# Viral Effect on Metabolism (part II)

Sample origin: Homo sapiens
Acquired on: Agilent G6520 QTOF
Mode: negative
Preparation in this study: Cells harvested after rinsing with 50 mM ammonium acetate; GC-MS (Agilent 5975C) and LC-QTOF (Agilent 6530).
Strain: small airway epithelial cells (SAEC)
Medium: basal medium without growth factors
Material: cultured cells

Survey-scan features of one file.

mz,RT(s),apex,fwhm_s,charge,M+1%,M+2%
112.985,1737,9.9e2,67,-,-,-
434.293,1738,1.8e3,57,-,-,-
248.050,1738,1.3e3,16,-,-,-
119.136,1738,1.0e3,11,-,-,-
345.091,1739,1.3e3,7,-,-,-
156.951,1742,1.4e3,12,-,-,-
461.289,1742,1.2e3,10,-,-,-
334.141,1745,1.2e3,27,-,-,-
263.104,1746,9.7e2,18,-,-,-
318.148,1748,1.1e3,64,-,-,-
391.237,1748,1.0e3,29,-,-,-
352.856,1751,9.6e2,80,-,-,-
116.999,1753,1.0e3,82,-,-,-
261.055,1754,1.4e3,7,-,-,-
435.279,1754,1.1e3,38,-,-,-
325.183,1754,1.1e3,34,-,-,-
263.041,1755,2.0e3,8,-,-,-
311.168,1755,1.7e3,29,1,21,-
210.926,1755,1.7e3,31,-,-,-
119.135,1755,1.5e3,86,-,-,-
215.036,1755,1.5e3,84,-,-,-
269.246,1755,1.1e3,24,-,-,-
347.009,1755,1.1e3,26,-,-,-
285.267,1755,1.0e3,11,-,-,-
883.004,1755,1.0e3,5,-,-,-
297.152,1755,1.0e3,65,-,-,-
582.366,1755,9.7e2,50,-,-,-
339.199,1755,9.7e2,34,-,-,-
286.101,1756,1.4e3,87,-,-,-
196.995,1756,1.3e3,57,-,-,-
293.178,1756,9.8e2,55,-,-,-
255.026,1760,1.5e3,42,-,-,-
191.021,1761,1.5e3,37,-,-,-
194.932,1763,1.7e3,12,-,-,-
156.951,1763,1.5e3,4,-,-,-
480.970,1763,1.4e3,144,-,-,-
271.027,1763,1.3e3,9,-,-,-
211.064,1766,1.6e3,17,-,-,-
609.353,1767,1.1e3,47,-,-,-
312.989,1769,1.5e3,9,-,-,-
271.021,1770,1.3e3,12,-,-,-
275.216,1770,1.1e3,9,-,-,-
266.151,1770,1.1e3,40,-,-,-
365.262,1770,1.0e3,9,-,-,-
211.066,1771,1.1e3,8,-,-,-
475.298,1772,1.1e3,41,-,-,-
341.029,1774,1.4e3,102,-,-,-
275.220,1774,1.2e3,50,-,-,-
261.123,1775,9.8e2,31,-,-,-
263.042,1777,2.0e3,34,-,-,-
430.975,1777,1.6e3,121,-,-,-
326.017,1778,1.1e3,10,-,-,-
186.975,1779,1.3e3,82,-,-,-
156.953,1779,1.2e3,9,-,-,-
351.093,1780,1.6e3,38,-,-,-
220.065,1780,1.3e3,154,-,-,-
192.903,1780,1.0e3,37,-,-,-
194.934,1781,2.0e3,6,-,-,-
261.058,1781,1.3e3,43,-,-,-
275.218,1781,1.1e3,9,-,-,-
330.983,1782,3.5e3,291,-,-,-
432.263,1782,1.6e3,91,-,-,-
461.290,1782,1.1e3,27,-,-,-
447.273,1783,1.6e3,35,-,-,-
199.172,1783,1.3e3,7,-,-,-
191.021,1783,1.1e3,44,-,-,-
276.049,1785,1.1e3,62,-,-,-
288.909,1786,1.4e3,57,-,-,-
263.100,1790,1.0e3,13,-,-,-
230.990,1791,2.8e3,35,-,-,-
291.101,1792,1.1e3,20,-,-,-
237.090,1793,1.3e3,29,-,-,-
230.992,1794,2.3e3,35,-,-,-
234.925,1795,1.1e3,15,-,-,-
307.013,1796,1.4e3,27,-,-,-
156.949,1797,1.9e3,26,-,-,-
211.064,1797,1.3e3,84,-,-,-
351.096,1797,1.2e3,23,-,-,-
233.925,1797,1.2e3,52,-,-,-
266.150,1800,1.0e3,36,-,-,-
248.051,1801,1.2e3,26,-,-,-
234.050,1801,1.1e3,13,-,-,-
234.047,1803,1.2e3,108,-,-,-
269.044,1803,1.0e3,51,-,-,-
253.219,1804,1.6e3,10,-,-,-
307.010,1808,1.4e3,47,-,-,-
307.015,1810,1.2e3,11,-,-,-
262.077,1810,1.1e3,7,-,-,-
365.261,1811,1.1e3,15,-,-,-
327.015,1812,1.7e3,196,-,-,-
210.926,1812,1.7e3,46,-,-,-
261.057,1812,1.3e3,12,-,-,-
318.149,1812,1.1e3,44,-,-,-
263.102,1812,1.1e3,14,-,-,-
544.964,1813,1.4e3,109,-,-,-
180.993,1816,2.0e3,169,-,-,-
196.996,1816,1.5e3,25,-,-,-
448.263,1818,1.1e3,43,-,-,-
609.353,1818,9.8e2,22,-,-,-
248.049,1819,1.4e3,15,-,-,-
195.035,1820,1.2e3,35,-,-,-
325.183,1820,1.1e3,31,-,-,-
230.988,1822,2.5e3,23,-,-,-
530.966,1822,1.2e3,75,-,-,-
194.934,1823,1.6e3,5,-,-,-
255.026,1824,1.6e3,60,-,-,-
237.090,1824,1.3e3,49,-,-,-
274.054,1825,2.2e3,59,-,-,-
271.083,1826,1.9e3,124,-,-,-
344.996,1826,1.1e3,10,-,-,-
544.965,1827,1.5e3,113,-,-,-
194.986,1829,1.1e3,27,-,-,-
297.152,1830,1.5e3,67,-,-,-
882.999,1830,1.3e3,10,-,-,-
269.248,1830,1.3e3,27,-,-,-
706.994,1830,1.2e3,93,-,-,-
347.011,1830,1.2e3,93,-,-,-
191.021,1830,1.1e3,33,-,-,-
867.002,1830,1.1e3,162,-,-,-
241.217,1831,2.5e3,212,-,-,-
957.970,1831,2.4e3,7,1,22,-
311.169,1831,1.7e3,23,-,-,-
997.014,1831,1.7e3,10,-,-,-
956.975,1831,1.5e3,8,-,-,-
969.001,1831,1.3e3,10,-,-,-
337.235,1832,2.1e3,328,1,25,-
325.182,1832,1.9e3,11,1,30,-
261.057,1832,1.5e3,63,-,-,-
269.244,1832,1.4e3,30,-,-,-
365.261,1832,1.2e3,31,-,-,-
137.027,1832,1.1e3,7,-,-,-
1174.216,1832,1.1e3,7,-,-,-
339.201,1832,1.0e3,22,-,-,-
248.052,1833,1.3e3,27,-,-,-
344.990,1833,1.3e3,39,-,-,-
461.286,1833,1.0e3,49,-,-,-
351.093,1835,1.5e3,44,-,-,-
286.102,1840,1.7e3,124,-,-,-
215.037,1840,1.2e3,9,-,-,-
258.922,1840,1.1e3,9,-,-,-
448.262,1841,1.1e3,105,-,-,-
194.937,1842,1.8e3,36,-,-,-
230.992,1843,2.4e3,27,-,-,-
271.084,1843,1.8e3,25,-,-,-
234.048,1843,1.4e3,105,-,-,-
263.041,1844,2.0e3,62,-,-,-
195.035,1845,1.0e3,15,-,-,-
447.271,1847,1.3e3,57,-,-,-
180.991,1848,2.3e3,98,-,-,-
255.026,1850,1.7e3,26,-,-,-
248.055,1850,1.2e3,19,-,-,-
156.952,1850,1.1e3,8,-,-,-
336.897,1850,1.0e3,38,-,-,-
352.036,1852,1.3e3,84,-,-,-
311.167,1854,1.3e3,38,-,-,-
286.912,1855,2.2e3,213,-,-,-
271.018,1855,1.3e3,30,-,-,-
234.925,1855,1.0e3,11,-,-,-
459.308,1856,1.0e3,32,-,-,-
334.143,1857,1.0e3,83,-,-,-
269.044,1858,1.0e3,75,-,-,-
156.950,1859,1.2e3,5,-,-,-
176.928,1861,1.0e3,26,-,-,-
210.927,1862,1.6e3,68,-,-,-
263.038,1863,1.8e3,6,-,-,-
341.027,1863,1.2e3,26,-,-,-
310.900,1863,1.0e3,49,-,-,-
156.955,1865,1.1e3,7,-,-,-
233.924,1865,1.1e3,120,-,-,-
248.050,1868,1.3e3,4,-,-,-
237.092,1869,1.3e3,23,-,-,-
271.018,1870,1.2e3,15,-,-,-
291.102,1870,1.2e3,70,-,-,-
156.951,1871,9.9e2,17,-,-,-
155.947,1872,1.5e3,148,-,-,-
447.274,1872,1.2e3,17,-,-,-
194.932,1873,1.9e3,22,-,-,-
262.074,1873,1.3e3,139,-,-,-
258.921,1874,1.7e3,181,-,-,-
292.888,1874,1.4e3,7,-,-,-
204.913,1874,1.3e3,39,-,-,-
271.013,1874,1.1e3,8,-,-,-
480.969,1877,1.2e3,146,-,-,-
418.246,1878,1.0e3,10,-,-,-
186.975,1878,1.0e3,29,-,-,-
307.013,1879,1.4e3,30,-,-,-
318.148,1879,1.1e3,21,-,-,-
263.043,1880,2.1e3,36,-,-,-
248.051,1880,1.2e3,7,-,-,-
230.994,1881,2.0e3,13,-,-,-
414.255,1881,1.2e3,9,-,-,-
291.100,1881,1.0e3,6,-,-,-
188.940,1884,1.1e3,36,-,-,-
194.984,1884,1.1e3,37,-,-,-
351.094,1886,1.3e3,106,-,-,-
269.245,1886,9.9e2,11,-,-,-
459.308,1886,9.8e2,19,-,-,-
352.037,1887,1.1e3,14,-,-,-
530.965,1888,9.8e2,54,-,-,-
292.891,1889,1.4e3,88,1,28,-
341.028,1889,1.2e3,17,-,-,-
271.019,1889,9.9e2,14,-,-,-
196.995,1890,1.1e3,17,-,-,-
261.059,1891,1.2e3,11,-,-,-
210.930,1892,1.4e3,19,-,-,-
365.261,1892,1.2e3,45,-,-,-
156.951,1892,1.2e3,17,-,-,-
365.109,1892,1.1e3,37,-,-,-
230.989,1893,2.5e3,29,-,-,-
194.938,1894,1.6e3,22,-,-,-
230.993,1899,2.1e3,23,-,-,-
341.031,1899,9.8e2,10,-,-,-
794.949,1900,1.0e3,105,-,-,-
194.932,1902,1.5e3,7,-,-,-
237.091,1903,1.3e3,33,-,-,-
261.059,1903,1.3e3,6,-,-,-
210.925,1908,1.7e3,70,-,-,-
174.956,1908,1.5e3,68,-,-,-
307.011,1909,1.2e3,25,-,-,-
288.909,1909,1.1e3,36,-,-,-
352.036,1911,1.2e3,29,-,-,-
253.018,1913,2.7e3,9,1,23,-
194.936,1913,1.4e3,6,-,-,-
248.053,1920,1.3e3,79,-,-,-
286.102,1921,1.5e3,47,-,-,-
261.058,1921,1.5e3,78,-,-,-
220.065,1921,1.0e3,15,-,-,-
365.264,1922,1.0e3,5,-,-,-
325.186,1923,1.3e3,13,-,-,-
269.247,1923,1.2e3,41,-,-,-
262.074,1927,1.4e3,80,-,-,-
366.052,1927,1.1e3,63,-,-,-
271.015,1928,1.1e3,23,-,-,-
188.939,1929,1.0e3,54,-,-,-
447.271,1930,1.1e3,60,-,-,-
274.054,1931,2.3e3,171,-,-,-
307.012,1933,1.3e3,32,-,-,-
156.951,1936,1.2e3,11,-,-,-
269.249,1936,1.2e3,15,-,-,-
341.027,1936,1.1e3,39,-,-,-
275.106,1939,2.0e3,475,-,-,-
132.999,1939,1.1e3,15,-,-,-
432.263,1940,1.1e3,99,-,-,-
194.903,1940,1.0e3,11,-,-,-
530.965,1941,1.0e3,167,-,-,-
194.938,1942,1.5e3,13,-,-,-
192.070,1942,1.0e3,54,-,-,-
269.043,1944,1.1e3,42,-,-,-
271.083,1945,2.1e3,203,-,-,-
271.015,1949,1.1e3,21,-,-,-
230.990,1950,2.7e3,98,-,-,-
194.935,1950,1.5e3,7,-,-,-
345.085,1953,1.2e3,18,-,-,-
263.041,1955,2.0e3,67,-,-,-
447.273,1955,1.2e3,31,-,-,-
344.986,1955,1.1e3,10,-,-,-
780.028,1956,1.1e3,155,-,-,-
365.109,1958,1.1e3,38,-,-,-
156.950,1958,1.0e3,14,-,-,-
194.986,1959,9.6e2,23,-,-,-
271.008,1960,1.2e3,7,-,-,-
220.065,1960,1.2e3,72,-,-,-
291.101,1960,1.2e3,103,-,-,-
341.027,1961,1.1e3,21,-,-,-
194.056,1961,1.0e3,81,-,-,-
414.252,1965,1.0e3,49,-,-,-
237.090,1966,1.4e3,87,-,-,-
248.051,1967,1.4e3,33,-,-,-
165.021,1968,1.5e3,89,-,-,-
117.000,1968,9.9e2,10,-,-,-
997.011,1969,2.2e3,7,-,-,-
269.246,1969,1.8e3,9,-,-,-
984.997,1969,1.6e3,5,-,-,-
137.029,1969,1.5e3,5,-,-,-
882.994,1969,1.5e3,5,-,-,-
365.262,1969,1.3e3,58,-,-,-
255.379,1969,1.2e3,6,-,-,-
279.233,1969,1.0e3,7,-,-,-
325.183,1970,1.6e3,94,1,35,-
311.169,1970,1.6e3,153,-,-,-
125.008,1970,1.3e3,13,-,-,-
156.952,1971,1.2e3,11,-,-,-
286.102,1973,1.5e3,46,-,-,-
351.094,1973,1.2e3,40,-,-,-
188.938,1973,1.1e3,34,-,-,-
211.064,1976,1.4e3,128,-,-,-
116.997,1976,9.8e2,20,-,-,-
292.891,1977,1.2e3,92,-,-,-
318.150,1977,9.8e2,28,-,-,-
307.011,1978,1.3e3,33,-,-,-
210.924,1980,1.1e3,4,-,-,-
174.957,1982,1.4e3,73,-,-,-
352.856,1983,9.7e2,30,-,-,-
344.987,1983,9.7e2,10,-,-,-
341.029,1984,1.0e3,13,-,-,-
210.929,1985,1.2e3,9,-,-,-
281.245,1987,1.6e3,6,-,-,-
432.262,1987,9.9e2,108,-,-,-
156.949,1988,1.2e3,12,-,-,-
271.015,1990,1.2e3,36,-,-,-
307.013,1991,1.3e3,29,-,-,-
351.093,1993,1.3e3,26,-,-,-
194.986,1993,9.8e2,11,-,-,-
183.007,1997,1.3e3,112,-,-,-
325.181,1998,1.4e3,17,-,-,-
135.971,1998,1.2e3,110,-,-,-
263.044,2000,1.8e3,9,-,-,-
271.085,2002,1.8e3,19,-,-,-
194.936,2002,1.4e3,32,-,-,-
984.992,2002,1.1e3,28,-,-,-
186.974,2002,1.1e3,47,-,-,-
344.989,2002,1.0e3,19,-,-,-
204.913,2004,1.4e3,114,-,-,-
156.953,2004,9.8e2,14,-,-,-
271.017,2005,1.1e3,9,-,-,-
291.101,2005,1.1e3,20,-,-,-
215.038,2006,1.3e3,16,-,-,-
447.273,2006,1.1e3,36,-,-,-
174.955,2006,1.1e3,10,-,-,-
432.264,2006,9.9e2,7,-,-,-
230.988,2007,2.6e3,5,-,-,-
365.262,2007,1.2e3,11,-,-,-
194.938,2008,1.6e3,12,-,-,-
188.941,2009,1.2e3,13,-,-,-
366.050,2010,9.7e2,20,-,-,-
194.983,2011,1.1e3,31,-,-,-
345.088,2015,1.1e3,42,-,-,-
351.098,2016,1.1e3,5,-,-,-
263.042,2021,2.0e3,76,-,-,-
430.974,2021,1.5e3,158,-,-,-
210.927,2023,1.3e3,23,-,-,-
307.013,2024,1.3e3,19,-,-,-
271.012,2024,1.2e3,11,-,-,-
183.007,2024,1.1e3,57,-,-,-
414.252,2025,9.9e2,31,-,-,-
269.044,2026,1.2e3,72,-,-,-
269.246,2026,1.0e3,10,-,-,-
117.000,2027,1.0e3,9,-,-,-
291.102,2029,1.1e3,59,-,-,-
194.937,2030,1.7e3,23,-,-,-
192.070,2030,1.2e3,62,-,-,-
334.142,2030,9.6e2,55,-,-,-
337.235,2031,1.6e3,80,-,-,-
248.054,2034,1.6e3,40,-,-,-
194.057,2036,1.0e3,63,-,-,-
271.081,2037,1.6e3,12,-,-,-
311.169,2037,1.2e3,43,-,-,-
365.106,2038,1.1e3,11,-,-,-
156.949,2040,1.1e3,5,-,-,-
194.986,2041,1.1e3,18,-,-,-
433.289,2042,1.4e3,8,-,-,-
327.014,2043,1.6e3,78,-,-,-
307.012,2045,1.2e3,29,-,-,-
116.999,2047,1.1e3,51,-,-,-
194.984,2049,1.1e3,16,-,-,-
248.050,2052,1.7e3,12,-,-,-
210.926,2057,1.2e3,19,-,-,-
330.984,2061,1.8e3,11,-,-,-
433.293,2063,1.4e3,39,-,-,-
165.022,2064,1.1e3,38,-,-,-
271.015,2065,1.1e3,13,-,-,-
211.065,2066,1.6e3,112,-,-,-
447.270,2066,9.9e2,69,-,-,-
311.169,2067,1.1e3,41,-,-,-
327.018,2071,1.3e3,10,-,-,-
271.009,2071,1.1e3,10,-,-,-
345.088,2073,1.2e3,43,-,-,-
156.950,2084,1.0e3,12,-,-,-
275.103,2085,1.4e3,12,-,-,-
215.036,2088,1.4e3,8,-,-,-
344.986,2089,1.0e3,6,-,-,-
271.020,2089,9.7e2,8,-,-,-
